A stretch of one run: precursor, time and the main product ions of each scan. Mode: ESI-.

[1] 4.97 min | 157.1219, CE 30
75.007:3.91
93.052:3.61
96.975:2.61
98.937:15.10
113.096:3.26
113.925:57.86
157.122:100.00

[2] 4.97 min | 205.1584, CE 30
122.370:1.50
174.885:1.77
205.158:100.00

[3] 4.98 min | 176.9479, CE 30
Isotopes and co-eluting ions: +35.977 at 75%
94.979:8.62
156.941:100.00
158.938:9.94
176.948:18.62

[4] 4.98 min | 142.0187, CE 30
72.757:100.00
139.964:90.91

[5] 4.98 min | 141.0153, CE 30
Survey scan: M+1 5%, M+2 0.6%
71.060:66.50
74.009:84.33
79.995:63.77
81.055:74.12
84.875:91.99
86.920:72.46
98.955:81.59
104.050:67.97
106.086:75.73
110.020:100.00
122.869:73.10
134.911:69.29

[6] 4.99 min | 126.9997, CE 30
70.486:100.00

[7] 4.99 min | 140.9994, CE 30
74.007:91.29
74.537:96.03
120.283:100.00

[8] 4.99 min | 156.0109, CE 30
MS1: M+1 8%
78.972:3.02
79.980:1.64
92.049:44.02
156.011:100.00

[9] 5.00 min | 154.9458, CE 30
72.991:4.35
154.946:100.00

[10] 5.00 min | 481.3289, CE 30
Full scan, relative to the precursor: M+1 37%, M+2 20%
71.642:44.02
74.120:55.76
75.809:41.63
147.275:53.81
199.339:100.00
201.581:66.99
216.778:55.96
304.213:47.85
391.236:62.55

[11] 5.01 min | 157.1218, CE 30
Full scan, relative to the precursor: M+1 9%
75.007:4.60
93.053:4.57
96.975:3.70
98.938:15.38
113.096:3.15
113.924:67.53
144.891:2.66
157.122:100.00

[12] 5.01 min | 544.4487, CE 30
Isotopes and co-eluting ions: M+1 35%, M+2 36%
88.064:56.45
96.939:56.69
175.835:62.45
181.185:59.57
201.240:100.00
323.766:67.58
430.335:65.14

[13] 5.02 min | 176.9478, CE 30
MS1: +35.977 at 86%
94.979:10.39
156.942:100.00
158.938:6.56
176.948:15.20

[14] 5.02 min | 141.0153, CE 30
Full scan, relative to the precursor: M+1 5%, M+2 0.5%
119.041:92.29
120.097:99.66
121.121:100.00
139.165:97.27

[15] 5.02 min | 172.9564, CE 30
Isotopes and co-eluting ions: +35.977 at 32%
76.969:2.12
154.946:100.00
172.956:20.54

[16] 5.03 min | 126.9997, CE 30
75.979:90.04
78.236:88.79
94.456:96.59
114.089:100.00

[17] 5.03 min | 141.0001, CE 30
108.458:100.00
137.061:84.91

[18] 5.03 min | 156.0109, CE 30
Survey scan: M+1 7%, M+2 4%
78.972:4.21
79.979:1.86
92.049:45.58
156.011:100.00

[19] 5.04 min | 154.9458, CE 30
72.991:1.70
92.049:0.94
120.881:0.89
154.946:100.00

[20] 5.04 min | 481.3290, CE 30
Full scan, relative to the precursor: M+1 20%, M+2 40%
72.498:54.10
76.441:43.73
110.438:48.44
148.588:42.26
199.449:100.00
199.468:72.46
304.213:51.71

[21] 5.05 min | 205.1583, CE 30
82.812:1.38
166.282:1.44
179.210:1.42
183.556:1.41
201.645:2.83
205.158:100.00

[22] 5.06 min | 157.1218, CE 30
93.052:4.35
96.974:3.04
98.938:15.69
113.096:2.97
113.925:60.74
117.048:2.74
144.942:2.86
157.122:100.00

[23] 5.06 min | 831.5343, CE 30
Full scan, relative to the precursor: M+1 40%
152.994:6.77
171.004:2.18
201.128:3.13
269.248:100.00
405.240:2.41
749.532:45.19

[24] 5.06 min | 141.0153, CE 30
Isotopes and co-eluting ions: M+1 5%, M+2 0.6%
90.695:100.00
108.069:93.70
116.399:98.83

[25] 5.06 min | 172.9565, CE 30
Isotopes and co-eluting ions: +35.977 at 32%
76.968:2.15
154.946:100.00
172.956:20.20

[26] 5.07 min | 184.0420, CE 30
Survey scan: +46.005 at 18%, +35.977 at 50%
76.968:3.41
94.979:2.61
166.032:8.40
182.027:2.24
184.042:100.00

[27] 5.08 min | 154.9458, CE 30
87.948:1.09
90.115:1.11
105.861:1.21
154.946:100.00

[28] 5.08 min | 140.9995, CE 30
71.384:100.00
72.790:74.22
97.436:78.27
110.723:74.51
116.653:84.38
127.362:67.43

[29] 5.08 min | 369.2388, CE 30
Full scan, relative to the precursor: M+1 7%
98.359:92.92
100.620:100.00
168.455:87.66

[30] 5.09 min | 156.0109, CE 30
78.972:1.24
79.979:3.17
92.049:47.73
156.011:100.00

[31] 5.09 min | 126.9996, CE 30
80.895:95.27
100.947:83.62
108.965:100.00

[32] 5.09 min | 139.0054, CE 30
96.958:100.00
101.851:2.81
101.895:2.78
139.005:30.18

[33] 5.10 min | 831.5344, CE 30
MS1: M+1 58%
78.957:2.97
152.994:6.37
171.005:2.66
269.248:100.00
405.238:2.31
749.532:36.47

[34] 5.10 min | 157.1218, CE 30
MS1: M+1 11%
73.096:2.26
92.049:2.83
93.052:2.82
98.938:9.22
113.096:4.71
113.925:41.06
157.122:100.00

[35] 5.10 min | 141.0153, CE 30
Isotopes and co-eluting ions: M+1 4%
73.962:82.23
74.955:89.20
78.937:100.00
102.120:77.11
109.137:84.84
110.028:96.67
130.901:88.17
134.042:87.92
135.068:92.88
138.839:93.80

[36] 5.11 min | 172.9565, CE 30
76.968:2.02
154.946:100.00
172.957:19.15

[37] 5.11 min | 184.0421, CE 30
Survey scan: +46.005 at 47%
76.968:6.86
96.094:1.73
166.032:8.01
184.042:100.00

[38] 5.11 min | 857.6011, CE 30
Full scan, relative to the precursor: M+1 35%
82.993:3.73
141.015:100.00
201.238:3.93
298.298:3.79
354.274:4.25
488.988:3.87
607.043:3.99
701.558:24.46
716.514:4.43

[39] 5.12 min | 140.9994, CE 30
73.360:87.89
78.033:89.36
81.231:86.28
132.558:100.00

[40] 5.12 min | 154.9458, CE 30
80.846:1.81
83.540:1.85
154.946:100.00

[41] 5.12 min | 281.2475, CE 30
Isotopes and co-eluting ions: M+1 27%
203.883:1.99
281.248:100.00

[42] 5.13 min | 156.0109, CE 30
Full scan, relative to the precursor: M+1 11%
78.972:1.74
79.980:3.83
92.049:46.85
156.011:100.00

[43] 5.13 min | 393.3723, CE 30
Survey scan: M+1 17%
121.605:1.08
151.863:1.09
165.661:1.03
197.554:5.38
304.204:1.31
393.372:100.00

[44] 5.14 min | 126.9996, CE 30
96.356:69.80
100.019:100.00
108.390:98.92

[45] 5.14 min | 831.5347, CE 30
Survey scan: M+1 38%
78.958:2.42
152.995:7.50
197.226:8.50
269.248:100.00
269.280:3.32
749.531:43.31
749.674:2.51

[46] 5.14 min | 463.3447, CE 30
78.025:2.24
83.940:2.02
201.233:4.84
357.983:2.76
367.357:100.00
403.306:10.35

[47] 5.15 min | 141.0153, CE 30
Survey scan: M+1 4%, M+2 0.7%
85.750:75.15
87.206:90.04
106.988:95.51
123.257:100.00
136.872:91.80

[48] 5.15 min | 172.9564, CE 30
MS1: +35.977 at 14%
76.968:2.19
154.946:100.00
172.956:19.18

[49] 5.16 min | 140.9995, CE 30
71.034:92.29
72.105:84.62
83.892:70.51
84.110:89.55
86.123:80.32
87.008:85.79
90.037:94.34
93.075:94.48
100.015:89.36
100.062:88.53
107.865:98.58
109.052:97.27
110.122:76.81
116.014:71.29
121.144:77.93
121.155:87.35
123.037:100.00
126.023:75.00
131.086:89.89
131.879:86.43
139.184:89.16

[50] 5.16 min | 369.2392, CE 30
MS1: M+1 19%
72.803:75.15
112.922:100.00
146.528:78.07
147.473:88.56

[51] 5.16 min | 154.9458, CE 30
72.991:1.00
154.946:100.00

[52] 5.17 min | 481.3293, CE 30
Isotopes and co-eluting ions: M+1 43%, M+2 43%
96.930:57.23
391.234:100.00
425.319:51.71
450.209:52.88

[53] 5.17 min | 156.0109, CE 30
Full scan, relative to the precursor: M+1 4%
78.972:1.83
79.980:2.04
92.049:48.10
156.011:100.00

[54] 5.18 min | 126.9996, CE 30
70.631:92.96
100.791:92.96
108.305:100.00

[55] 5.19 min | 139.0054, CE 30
84.643:3.47
85.260:3.55
90.272:3.56
94.264:3.53
96.958:100.00
102.632:3.20
114.202:3.81
139.006:33.47

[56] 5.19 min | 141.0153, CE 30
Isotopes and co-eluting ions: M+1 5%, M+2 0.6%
111.371:88.82
124.654:100.00
139.135:99.80

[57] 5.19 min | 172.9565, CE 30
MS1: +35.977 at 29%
154.946:100.00
172.956:19.81

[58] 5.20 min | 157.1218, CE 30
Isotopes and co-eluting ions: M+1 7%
75.007:9.33
93.052:5.58
98.938:15.50
113.097:2.88
113.925:55.08
113.984:2.67
157.122:100.00

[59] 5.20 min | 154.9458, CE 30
72.991:4.79
154.946:100.00

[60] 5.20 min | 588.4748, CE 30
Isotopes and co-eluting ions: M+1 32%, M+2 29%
75.976:18.38
81.945:22.12
87.944:29.91
185.997:21.04
201.225:21.63
457.066:21.06
552.496:100.00

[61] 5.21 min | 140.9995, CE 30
84.027:100.00
98.954:96.09
101.126:94.82
108.453:97.51

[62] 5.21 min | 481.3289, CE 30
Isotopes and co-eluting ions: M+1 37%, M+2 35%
77.312:70.41
84.278:69.92
105.981:75.93
194.570:86.28
201.235:100.00
267.145:73.44

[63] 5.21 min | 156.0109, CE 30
78.972:1.45
79.979:1.47
92.049:42.07
156.011:100.00

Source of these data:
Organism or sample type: Homo sapiens
Mass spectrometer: Thermo Q Exactive Plus Orbitrap
Preparation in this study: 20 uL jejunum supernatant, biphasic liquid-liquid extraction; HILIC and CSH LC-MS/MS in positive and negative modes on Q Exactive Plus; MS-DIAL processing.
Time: time point 13
Method: CSH, negative mode
Material: jejunum lumen supernatant
Sample: factor: Time point 13
Dataset: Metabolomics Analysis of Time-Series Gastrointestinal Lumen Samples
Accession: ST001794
